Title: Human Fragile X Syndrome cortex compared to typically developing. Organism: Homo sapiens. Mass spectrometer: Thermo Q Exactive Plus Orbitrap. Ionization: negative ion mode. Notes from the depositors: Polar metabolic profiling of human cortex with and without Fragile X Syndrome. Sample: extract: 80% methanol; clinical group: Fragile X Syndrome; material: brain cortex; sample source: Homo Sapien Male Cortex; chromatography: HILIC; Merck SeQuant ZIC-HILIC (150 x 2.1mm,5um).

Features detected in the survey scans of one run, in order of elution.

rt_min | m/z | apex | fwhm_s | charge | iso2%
6.59 | 89.032 | 3.3e4 | 6 | - | -
6.59 | 326.088 | 3.2e4 | 18 | - | -
6.61 | 173.056 | 1.7e5 | 19 | - | -
6.61 | 213.000 | 1.1e5 | 23 | - | -
6.61 | 784.151 | 1.0e5 | 35 | - | -
6.61 | 154.086 | 5.5e4 | 144 | - | -
6.61 | 341.015 | 5.3e4 | 15 | - | -
6.61 | 188.981 | 4.7e4 | 22 | - | -
6.61 | 477.218 | 4.6e4 | 23 | - | -
6.62 | 347.024 | 5.8e4 | 17 | 1 | -
6.64 | 249.055 | 1.4e5 | 17 | - | -
6.64 | 89.020 | 8.8e4 | 6 | - | -
6.64 | 308.099 | 7.5e4 | 19 | - | -
6.64 | 143.045 | 5.4e4 | 17 | - | -
6.64 | 118.040 | 5.4e4 | 12 | - | -
6.64 | 110.975 | 4.3e4 | 62 | - | -
6.64 | 362.114 | 3.9e4 | 19 | - | -
6.64 | 207.044 | 3.7e4 | 26 | - | -
6.64 | 139.006 | 3.7e4 | 43 | - | -
6.64 | 228.974 | 3.4e4 | 19 | - | -
6.64 | 252.993 | 3.2e4 | 12 | - | -
6.66 | 279.099 | 1.4e5 | 27 | 1 | -
6.66 | 345.023 | 1.2e5 | 19 | 1 | -
6.66 | 153.998 | 1.0e5 | 20 | - | -
6.66 | 232.082 | 9.3e4 | 17 | 1 | -
6.66 | 327.012 | 8.6e4 | 15 | - | -
6.66 | 198.954 | 5.6e4 | 100 | - | -
6.66 | 303.060 | 5.0e4 | 23 | - | -
6.66 | 463.203 | 4.4e4 | 20 | 1 | -
6.66 | 478.082 | 4.3e4 | 14 | - | -
6.69 | 151.019 | 1.9e5 | 20 | - | -
6.69 | 154.999 | 4.6e4 | 14 | - | -
6.71 | 225.099 | 9.8e4 | 26 | - | -
6.71 | 151.037 | 6.7e4 | 9 | - | -
6.71 | 185.056 | 4.9e4 | 17 | - | -
6.71 | 214.021 | 4.3e4 | 16 | - | -
6.71 | 389.158 | 3.6e4 | 22 | - | -
6.73 | 305.029 | 1.5e5 | 14 | - | -
6.73 | 78.958 | 1.1e5 | 22 | - | -
6.73 | 157.051 | 4.9e4 | 19 | - | -
6.73 | 135.030 | 4.3e4 | 4 | - | -
6.73 | 326.961 | 4.0e4 | 13 | - | -
6.73 | 932.500 | 3.8e4 | 12 | - | -
6.73 | 122.035 | 3.8e4 | 9 | - | -
6.73 | 293.997 | 3.8e4 | 18 | - | -
6.73 | 107.043 | 3.2e4 | 6 | - | -
6.76 | 147.029 | 2.4e5 | 46 | - | -
6.76 | 304.067 | 1.6e5 | 16 | - | -
6.76 | 456.100 | 1.4e5 | 14 | 1 | -
6.76 | 294.993 | 8.4e4 | 30 | - | -
6.76 | 372.971 | 7.0e4 | 29 | - | -
6.76 | 174.977 | 5.0e4 | 19 | - | -
6.76 | 121.050 | 4.1e4 | 7 | - | -
6.76 | 228.051 | 8.5e4 | 16 | - | -
6.76 | 284.090 | 4.6e4 | 17 | - | -
6.78 | 434.118 | 4.8e4 | 16 | - | -
6.78 | 89.028 | 3.4e4 | 6 | - | -
6.78 | 173.117 | 3.3e4 | 52 | - | -
6.81 | 436.088 | 7.1e4 | 13 | - | -
6.81 | 283.081 | 6.4e4 | 19 | - | -
6.81 | 89.015 | 3.8e4 | 17 | - | -
6.81 | 344.059 | 3.7e4 | 12 | - | -
6.81 | 261.088 | 4.4e4 | 26 | 1 | -
6.83 | 565.176 | 1.2e5 | 14 | 1 | 6
6.83 | 150.041 | 1.1e5 | 20 | - | -
6.83 | 196.074 | 5.7e4 | 20 | - | -
6.83 | 587.159 | 4.9e4 | 15 | - | -
6.83 | 133.015 | 3.8e4 | 25 | - | -
6.85 | 219.098 | 2.9e5 | 33 | - | -
6.85 | 145.061 | 2.7e5 | 12 | - | -
6.85 | 227.103 | 1.4e5 | 29 | - | -
6.85 | 157.051 | 5.6e4 | 10 | - | -
6.85 | 105.045 | 5.1e4 | 14 | - | -
6.85 | 121.050 | 5.0e4 | 7 | - | -
6.85 | 175.115 | 4.6e4 | 144 | - | -
6.85 | 189.077 | 4.4e4 | 20 | - | -
6.85 | 136.050 | 4.3e4 | 9 | - | -
6.85 | 151.039 | 3.6e4 | 14 | - | -
6.85 | 89.032 | 3.3e4 | 12 | - | -
6.86 | 464.036 | 3.6e4 | 18 | - | -
6.88 | 121.028 | 3.0e5 | 17 | - | -
6.88 | 107.035 | 1.8e5 | 6 | - | -
6.88 | 132.056 | 1.4e5 | 7 | - | -
6.88 | 186.076 | 1.1e5 | 19 | - | -
6.88 | 145.051 | 9.0e4 | 6 | - | -
6.88 | 91.029 | 6.6e4 | 12 | - | -
6.88 | 507.123 | 3.3e4 | 13 | 1 | -
6.90 | 255.110 | 7.6e4 | 35 | - | -
6.90 | 463.159 | 3.4e4 | 13 | - | -
6.90 | 131.070 | 3.2e4 | 58 | - | -
6.93 | 154.946 | 3.4e5 | 45 | - | -
6.93 | 485.141 | 1.3e5 | 13 | 1 | -
6.93 | 168.077 | 8.7e4 | 17 | - | -
6.93 | 187.108 | 8.2e4 | 14 | - | -
6.93 | 354.083 | 8.1e4 | 19 | 1 | -
6.93 | 173.957 | 6.3e4 | 42 | - | -
6.93 | 194.905 | 5.0e4 | 51 | - | -
6.93 | 137.060 | 4.2e4 | 94 | - | -
6.93 | 336.899 | 4.1e4 | 49 | - | -
6.93 | 150.022 | 3.5e4 | 9 | - | -
6.93 | 199.133 | 3.3e4 | 9 | - | -
6.95 | 215.032 | 1.5e5 | 17 | - | -
6.95 | 285.073 | 9.8e4 | 13 | - | -
6.95 | 217.119 | 5.0e4 | 12 | - | -
6.95 | 217.102 | 4.8e4 | 16 | - | -
6.95 | 746.251 | 4.5e4 | 10 | - | -
6.95 | 150.048 | 3.5e4 | 19 | - | -
6.95 | 201.113 | 3.2e4 | 68 | - | -
6.97 | 147.029 | 3.0e5 | 16 | - | -
6.97 | 446.098 | 7.2e4 | 16 | - | -
6.97 | 406.903 | 4.9e4 | 23 | - | -
6.97 | 220.046 | 4.5e4 | 13 | - | -
6.97 | 209.030 | 3.7e4 | 68 | - | -
6.97 | 212.059 | 3.5e4 | 12 | - | -
6.98 | 442.139 | 4.3e4 | 12 | - | -
6.98 | 276.120 | 3.9e4 | 22 | - | -
7.00 | 245.114 | 3.3e5 | 29 | - | -
7.00 | 163.039 | 1.7e5 | 16 | - | -
7.00 | 391.155 | 1.4e5 | 16 | 1 | -
7.00 | 232.924 | 1.3e5 | 24 | - | -
7.00 | 405.105 | 1.3e5 | 13 | 1 | -
7.00 | 208.992 | 1.3e5 | 17 | - | -
7.00 | 222.044 | 1.1e5 | 19 | - | -
7.00 | 242.041 | 1.1e5 | 19 | - | -
7.00 | 119.049 | 9.4e4 | 19 | - | -
7.00 | 286.970 | 8.6e4 | 14 | - | -
7.00 | 218.022 | 7.5e4 | 22 | - | -
7.00 | 300.040 | 7.4e4 | 31 | - | -
7.00 | 211.083 | 7.1e4 | 22 | - | -
7.00 | 237.024 | 5.7e4 | 17 | - | -
7.00 | 237.088 | 5.7e4 | 22 | - | -
7.00 | 402.160 | 4.6e4 | 14 | - | -
7.00 | 249.079 | 4.3e4 | 16 | - | -
7.00 | 304.981 | 3.7e4 | 14 | - | -
7.00 | 399.097 | 1.5e5 | 12 | - | -
7.00 | 351.074 | 1.4e5 | 18 | - | -
7.00 | 228.099 | 9.4e4 | 18 | - | -
7.00 | 378.105 | 4.4e4 | 20 | - | -
7.02 | 140.071 | 6.5e4 | 95 | - | -
7.02 | 260.134 | 5.1e4 | 22 | 1 | -
7.02 | 346.162 | 3.8e4 | 25 | - | -
7.02 | 258.056 | 3.7e4 | 23 | - | -
7.02 | 277.086 | 3.7e4 | 17 | - | -
7.02 | 118.050 | 3.6e4 | 30 | - | -
7.02 | 372.094 | 3.4e4 | 13 | - | -
7.02 | 251.115 | 3.3e4 | 17 | - | -
7.03 | 332.135 | 1.7e5 | 13 | - | -
7.03 | 421.079 | 5.9e4 | 13 | - | -
7.05 | 264.077 | 1.9e5 | 13 | - | -
7.05 | 131.045 | 8.6e4 | 23 | - | -
7.05 | 193.017 | 8.3e4 | 20 | - | -
7.05 | 121.050 | 6.4e4 | 6 | - | -
7.05 | 410.990 | 6.1e4 | 13 | 1 | -
7.05 | 586.174 | 6.0e4 | 15 | 1 | -
7.05 | 332.147 | 5.5e4 | 18 | - | -
7.05 | 258.110 | 5.5e4 | 21 | - | -
7.05 | 302.136 | 4.1e4 | 38 | - | -
7.05 | 246.117 | 3.8e4 | 20 | - | -
7.05 | 316.151 | 3.6e4 | 69 | - | -
7.05 | 308.104 | 3.3e4 | 12 | - | -
7.05 | 84.044 | 3.3e4 | 16 | - | -
7.05 | 203.092 | 3.2e4 | 6 | - | -
7.05 | 401.157 | 2.1e5 | 16 | - | -
7.05 | 309.100 | 1.2e5 | 13 | 1 | 5
7.07 | 310.119 | 2.4e5 | 13 | - | -
7.07 | 255.035 | 1.8e5 | 17 | - | -
7.07 | 332.016 | 9.6e4 | 16 | - | -
7.07 | 369.099 | 7.0e4 | 14 | 1 | -
7.07 | 187.037 | 6.6e4 | 13 | - | -
7.07 | 282.121 | 5.6e4 | 20 | - | -
7.07 | 174.954 | 4.7e4 | 33 | - | -
7.07 | 133.050 | 4.7e4 | 19 | - | -
7.07 | 254.039 | 4.5e4 | 18 | - | -
7.07 | 308.013 | 4.1e4 | 20 | - | -
7.07 | 199.108 | 4.1e4 | 13 | - | -
7.07 | 177.033 | 3.2e4 | 26 | - | -
7.07 | 350.078 | 3.8e4 | 17 | - | -
7.09 | 246.109 | 2.5e5 | 22 | - | -
7.09 | 115.075 | 2.2e5 | 20 | - | -
7.09 | 177.040 | 1.2e5 | 30 | - | -
7.09 | 173.042 | 9.8e4 | 16 | - | -
7.09 | 341.172 | 8.2e4 | 14 | 1 | -
7.09 | 119.034 | 7.4e4 | 25 | - | -
7.09 | 176.075 | 5.3e4 | 23 | - | -
7.09 | 354.117 | 4.2e4 | 13 | - | -
7.09 | 88.003 | 3.7e4 | 30 | - | -
7.09 | 333.140 | 3.4e4 | 13 | - | -
7.09 | 208.985 | 3.3e4 | 19 | - | -
7.09 | 543.169 | 3.2e4 | 14 | - | -
7.10 | 242.115 | 6.0e4 | 26 | - | -
7.10 | 302.065 | 3.4e4 | 23 | - | -
7.12 | 202.083 | 1.1e5 | 51 | - | -
7.12 | 204.033 | 7.4e4 | 20 | - | -
7.12 | 177.057 | 6.1e4 | 20 | - | -
7.12 | 93.016 | 4.6e4 | 19 | - | -
7.12 | 159.077 | 4.5e4 | 17 | - | -
7.12 | 191.040 | 3.9e4 | 9 | - | -
7.12 | 132.065 | 3.8e4 | 17 | - | -
7.12 | 396.162 | 3.2e4 | 19 | - | -
7.14 | 136.032 | 3.1e5 | 7 | - | -
7.14 | 101.023 | 2.9e5 | 23 | - | -
7.14 | 296.087 | 9.5e4 | 14 | - | -
7.14 | 369.121 | 5.7e4 | 12 | - | -
7.14 | 334.054 | 3.9e4 | 23 | - | -
7.14 | 364.119 | 3.3e4 | 20 | - | -
7.15 | 256.059 | 9.2e4 | 26 | - | -
7.17 | 87.007 | 2.3e5 | 66 | - | -
7.17 | 135.023 | 5.7e4 | 7 | - | -
7.17 | 292.085 | 4.8e4 | 14 | - | -
7.17 | 155.946 | 3.6e4 | 42 | - | -
7.17 | 168.049 | 3.2e4 | 51 | - | -
7.19 | 75.007 | 2.4e5 | 10 | - | -
7.19 | 294.088 | 2.2e5 | 13 | - | -
7.19 | 339.110 | 1.7e5 | 23 | 1 | -
7.19 | 95.979 | 1.5e5 | 180 | - | -
7.19 | 241.094 | 1.5e5 | 20 | - | -
7.19 | 190.071 | 6.9e4 | 23 | - | -
7.19 | 338.114 | 4.4e4 | 23 | - | -
7.21 | 132.029 | 2.5e5 | 17 | - | -
7.21 | 134.046 | 9.2e4 | 43 | - | -
7.21 | 222.098 | 6.6e4 | 14 | - | -
7.21 | 134.035 | 4.7e4 | 6 | - | -
7.21 | 81.044 | 3.5e4 | 26 | - | -
7.22 | 405.096 | 8.0e4 | 12 | 1 | -
7.24 | 171.077 | 1.5e5 | 26 | - | -
7.24 | 83.024 | 8.1e4 | 13 | - | -
7.24 | 114.018 | 6.0e4 | 16 | - | -
7.24 | 148.051 | 5.6e4 | 9 | - | -
7.24 | 194.939 | 5.3e4 | 20 | - | -
7.24 | 205.028 | 3.9e4 | 16 | - | -
7.26 | 356.120 | 1.2e5 | 16 | 1 | -
7.26 | 74.992 | 8.0e4 | 107 | - | -
7.26 | 331.555 | 7.1e4 | 22 | - | -
7.26 | 173.092 | 4.5e4 | 14 | - | -
7.29 | 90.970 | 9.0e4 | 110 | - | -
7.29 | 367.126 | 4.9e4 | 24 | - | -
7.29 | 277.104 | 4.3e4 | 26 | - | -
7.29 | 308.995 | 4.0e4 | 17 | - | -
7.29 | 173.117 | 3.4e4 | 25 | - | -
7.29 | 277.032 | 3.9e4 | 19 | - | -
7.31 | 121.028 | 2.7e5 | 6 | - | -
7.31 | 117.018 | 2.3e5 | 27 | - | -
7.31 | 135.023 | 1.0e5 | 13 | - | -
7.31 | 167.013 | 4.1e4 | 20 | - | -
7.31 | 200.056 | 3.9e4 | 27 | - | -
7.31 | 135.018 | 3.3e4 | 9 | - | -
7.33 | 327.057 | 2.4e5 | 19 | 1 | -
7.33 | 293.049 | 8.4e4 | 11 | - | -
7.33 | 164.038 | 7.1e4 | 17 | - | -
7.33 | 134.978 | 4.6e4 | 17 | - | -
7.33 | 100.984 | 4.3e4 | 110 | - | -
7.33 | 279.066 | 3.8e4 | 33 | - | -
7.33 | 157.011 | 3.4e4 | 13 | - | -
7.36 | 334.992 | 1.3e5 | 18 | 1 | -
7.36 | 238.007 | 1.1e5 | 18 | - | -
7.36 | 686.101 | 7.2e4 | 20 | - | -
7.36 | 244.167 | 6.7e4 | 22 | - | -
7.36 | 333.995 | 3.6e4 | 18 | - | -
7.36 | 316.981 | 1.8e5 | 20 | - | -
7.36 | 573.084 | 4.7e4 | 21 | - | -
7.38 | 117.018 | 2.5e5 | 17 | - | -
7.38 | 315.094 | 1.2e5 | 13 | - | -
7.38 | 194.996 | 3.7e4 | 16 | - | -
7.39 | 394.958 | 4.0e4 | 17 | - | -
7.41 | 378.097 | 2.7e5 | 19 | 1 | -
7.41 | 71.012 | 1.6e5 | 71 | - | -
7.41 | 346.056 | 1.0e5 | 20 | - | -
7.41 | 278.057 | 1.0e5 | 10 | - | -
7.41 | 293.069 | 8.9e4 | 19 | - | -
7.41 | 144.029 | 7.2e4 | 26 | - | -
7.41 | 263.071 | 4.5e4 | 23 | - | -
7.41 | 153.016 | 4.4e4 | 25 | - | -
7.41 | 572.081 | 2.3e5 | 21 | - | -
7.41 | 303.058 | 1.9e5 | 13 | - | -
7.41 | 315.985 | 4.6e4 | 20 | - | -
7.43 | 665.122 | 2.2e5 | 25 | 1 | -
7.43 | 287.052 | 1.1e5 | 17 | 1 | -
7.43 | 120.056 | 6.4e4 | 23 | - | -
7.43 | 135.080 | 4.0e4 | 12 | - | -
7.43 | 325.040 | 3.8e4 | 13 | - | -
7.43 | 357.050 | 3.6e4 | 12 | - | -
7.46 | 135.032 | 2.7e5 | 7 | - | -
7.46 | 107.035 | 2.5e5 | 22 | - | -
7.46 | 145.051 | 1.1e5 | 15 | - | -
7.46 | 135.035 | 9.9e4 | 7 | - | -
7.46 | 91.029 | 7.2e4 | 9 | - | -
7.46 | 89.020 | 6.5e4 | 13 | - | -
7.46 | 150.066 | 5.7e4 | 10 | - | -
7.46 | 82.040 | 4.8e4 | 12 | - | -
7.46 | 283.030 | 1.4e5 | 20 | - | -
7.46 | 435.054 | 4.9e4 | 13 | - | -
7.48 | 361.007 | 1.5e5 | 19 | 1 | -
7.48 | 113.023 | 1.5e5 | 32 | - | -
7.48 | 379.069 | 6.1e4 | 16 | - | -
7.48 | 360.011 | 4.1e4 | 19 | - | -
7.48 | 305.045 | 3.3e4 | 16 | - | -
7.48 | 160.024 | 3.2e4 | 17 | - | -
7.50 | 152.995 | 2.5e5 | 15 | - | -
7.50 | 366.109 | 2.1e5 | 13 | - | -
7.50 | 158.045 | 1.6e5 | 15 | - | -
7.50 | 267.025 | 1.3e5 | 13 | 1 | -
7.50 | 201.087 | 8.0e4 | 30 | - | -
7.50 | 282.034 | 5.5e4 | 14 | - | -
7.50 | 121.050 | 4.4e4 | 9 | - | -
7.50 | 242.052 | 4.0e4 | 13 | - | -
7.50 | 277.074 | 3.4e4 | 15 | - | -
7.50 | 202.072 | 3.2e4 | 7 | - | -
7.51 | 357.032 | 7.3e4 | 9 | 1 | -
7.53 | 211.001 | 2.5e5 | 15 | - | -
7.53 | 168.017 | 1.4e5 | 16 | - | -
7.53 | 96.976 | 1.1e5 | 171 | - | -
7.53 | 361.059 | 6.7e4 | 12 | - | -
7.53 | 143.034 | 5.8e4 | 36 | - | -
7.53 | 186.114 | 3.4e4 | 40 | - | -
7.53 | 187.061 | 3.3e4 | 35 | - | -
7.55 | 189.002 | 1.4e5 | 17 | - | -
7.55 | 359.048 | 7.1e4 | 15 | - | -
7.55 | 166.012 | 6.2e4 | 16 | - | -
7.55 | 245.053 | 4.9e4 | 12 | - | -
7.55 | 159.102 | 4.6e4 | 33 | - | -
7.55 | 124.014 | 4.2e4 | 19 | - | -
7.55 | 931.495 | 3.8e4 | 19 | - | -
7.56 | 352.093 | 5.1e4 | 19 | - | -
7.58 | 121.028 | 3.0e5 | 13 | - | -
7.58 | 320.092 | 1.8e5 | 19 | 1 | -
7.58 | 120.011 | 1.8e5 | 14 | - | -
7.58 | 268.105 | 6.7e4 | 23 | - | -
7.58 | 110.975 | 5.2e4 | 22 | - | -
7.58 | 333.069 | 4.7e4 | 10 | - | -
7.58 | 396.120 | 3.6e4 | 12 | - | -
7.58 | 371.082 | 3.2e4 | 12 | - | -
7.58 | 353.090 | 1.9e5 | 19 | - | -
7.60 | 163.024 | 8.7e4 | 12 | - | -
7.60 | 191.055 | 7.7e4 | 32 | - | -
7.60 | 89.021 | 6.5e4 | 6 | - | -
7.60 | 307.067 | 6.1e4 | 12 | 1 | -
7.60 | 103.002 | 4.0e4 | 19 | - | -
7.60 | 84.008 | 3.9e4 | 9 | - | -
7.60 | 219.027 | 3.7e4 | 13 | - | -
7.60 | 133.013 | 3.5e4 | 10 | - | -
7.60 | 300.076 | 3.5e4 | 10 | - | -
7.60 | 397.116 | 1.3e5 | 13 | - | -
7.62 | 71.012 | 2.0e5 | 16 | - | -
7.62 | 243.046 | 6.8e4 | 13 | - | -
7.62 | 223.028 | 6.0e4 | 19 | - | -
7.62 | 362.027 | 6.0e4 | 12 | - | -
7.62 | 153.091 | 3.9e4 | 75 | - | -
7.62 | 166.065 | 3.2e4 | 48 | - | -
7.63 | 302.092 | 5.1e4 | 9 | - | -
7.65 | 232.094 | 2.0e5 | 29 | 1 | 8
7.65 | 363.023 | 1.9e5 | 13 | - | -
7.65 | 161.056 | 1.7e5 | 29 | - | -
7.65 | 252.055 | 1.5e5 | 14 | - | -
7.65 | 78.958 | 1.2e5 | 15 | - | -
7.65 | 181.062 | 8.6e4 | 7 | - | -
7.65 | 273.121 | 6.0e4 | 17 | - | -
7.65 | 190.071 | 4.5e4 | 9 | - | -
7.65 | 345.104 | 4.2e4 | 13 | - | -
7.65 | 243.033 | 3.9e4 | 9 | - | -
7.65 | 150.066 | 3.7e4 | 7 | - | -
7.65 | 177.040 | 3.4e4 | 12 | - | -
7.65 | 237.029 | 3.3e4 | 11 | - | -
7.65 | 186.077 | 3.3e4 | 6 | - | -
7.65 | 363.074 | 1.0e5 | 24 | - | -
7.65 | 441.000 | 3.5e4 | 14 | - | -
7.67 | 99.007 | 2.8e5 | 16 | - | -
7.67 | 87.007 | 2.5e5 | 23 | - | -
7.67 | 132.867 | 2.0e5 | 6 | - | -
7.67 | 118.050 | 1.6e5 | 6 | - | -
7.67 | 239.115 | 1.2e5 | 13 | 1 | -
7.67 | 381.085 | 1.1e5 | 26 | 1 | -
7.67 | 232.082 | 8.0e4 | 33 | - | -
7.67 | 221.051 | 6.8e4 | 13 | - | -
7.67 | 279.047 | 6.0e4 | 16 | - | -
7.67 | 385.133 | 4.0e4 | 7 | - | -
7.70 | 119.034 | 2.5e5 | 7 | - | -
7.70 | 163.060 | 2.1e5 | 20 | - | -
7.70 | 80.964 | 1.0e5 | 65 | - | -
7.70 | 77.968 | 7.1e4 | 121 | - | -
7.70 | 212.056 | 6.4e4 | 17 | - | -
7.70 | 170.832 | 4.7e4 | 13 | - | -
7.70 | 123.055 | 4.1e4 | 24 | - | -
7.70 | 375.067 | 5.7e4 | 7 | - | -
7.70 | 449.114 | 3.2e4 | 14 | - | -
7.72 | 111.008 | 1.6e5 | 16 | - | -
7.72 | 255.822 | 1.3e5 | 7 | - | -
7.72 | 257.819 | 1.1e5 | 7 | - | -
7.72 | 207.068 | 1.0e5 | 20 | - | -
7.72 | 208.934 | 8.7e4 | 17 | - | -
7.72 | 259.816 | 4.3e4 | 7 | - | -
7.72 | 210.931 | 4.0e4 | 9 | - | -
7.73 | 438.175 | 1.4e5 | 13 | 1 | -
7.73 | 239.030 | 5.5e4 | 9 | - | -
7.77 | 87.007 | 3.0e5 | 6 | - | -
7.77 | 146.045 | 1.3e5 | 9 | - | -
7.77 | 217.059 | 5.6e4 | 6 | - | -
7.77 | 344.110 | 4.9e4 | 16 | - | -
7.77 | 267.035 | 4.0e4 | 20 | - | -
7.77 | 198.808 | 3.7e4 | 16 | - | -
7.77 | 259.094 | 3.3e4 | 14 | - | -
